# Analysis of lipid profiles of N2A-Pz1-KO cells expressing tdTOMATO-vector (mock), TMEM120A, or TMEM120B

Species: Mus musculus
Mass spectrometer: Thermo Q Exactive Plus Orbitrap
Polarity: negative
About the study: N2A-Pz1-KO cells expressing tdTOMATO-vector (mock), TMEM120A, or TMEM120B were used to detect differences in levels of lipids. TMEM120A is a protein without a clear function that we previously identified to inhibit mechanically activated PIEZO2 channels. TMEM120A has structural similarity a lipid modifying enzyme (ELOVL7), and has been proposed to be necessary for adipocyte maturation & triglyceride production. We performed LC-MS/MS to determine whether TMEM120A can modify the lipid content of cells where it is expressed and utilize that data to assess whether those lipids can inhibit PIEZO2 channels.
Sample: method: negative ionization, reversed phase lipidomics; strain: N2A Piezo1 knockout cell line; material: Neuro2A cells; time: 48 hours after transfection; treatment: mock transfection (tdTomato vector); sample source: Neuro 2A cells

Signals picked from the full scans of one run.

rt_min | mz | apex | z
10.79 | 253.2173 | 1.7e7 | 1
10.79 | 359.2417 | 6.7e5 | 1
10.80 | 335.2203 | 7.1e5 | 1
10.80 | 358.2453 | 3.8e5 | -
10.81 | 465.3043 | 9.3e5 | 1
10.82 | 449.3483 | 4.4e6 | 1
10.84 | 466.3302 | 9.7e5 | 1
10.86 | 532.3404 | 1.3e6 | 1
10.86 | 261.0416 | 3.6e5 | -
10.89 | 387.0260 | 3.7e5 | -
10.97 | 241.2173 | 3.9e6 | 1
11.00 | 782.5209 | 3.7e5 | -
11.01 | 327.2327 | 5.2e6 | 1
11.02 | 475.3637 | 8.3e5 | 1
11.04 | 303.2327 | 1.9e7 | 1
11.04 | 409.2572 | 1.5e6 | 1
11.04 | 385.2359 | 9.1e5 | 1
11.04 | 433.2572 | 4.0e5 | -
11.05 | 279.2328 | 1.1e8 | 1
11.05 | 384.2608 | 2.2e6 | -
11.05 | 341.2501 | 2.0e6 | -
11.05 | 559.4730 | 1.4e6 | 1
11.05 | 408.2608 | 7.7e5 | 1
11.05 | 361.2357 | 4.4e6 | 1
11.05 | 385.2572 | 4.4e6 | 1
11.05 | 375.2206 | 1.1e6 | 1
11.07 | 281.2394 | 2.0e6 | 1
11.07 | 443.2388 | 1.1e6 | 1
11.07 | 385.2637 | 5.6e5 | -
11.08 | 581.4547 | 5.0e5 | 1
11.09 | 342.2536 | 4.1e5 | 1
11.10 | 343.2458 | 5.6e5 | -
11.10 | 340.2536 | 5.3e5 | -
11.10 | 525.2416 | 4.5e5 | -
11.14 | 242.1761 | 3.7e5 | -
11.18 | 267.2329 | 1.7e6 | 1
11.18 | 242.1762 | 4.0e5 | -
11.26 | 329.2484 | 3.5e6 | 1
11.29 | 203.0326 | 7.4e5 | -
11.30 | 305.0229 | 6.0e5 | 1
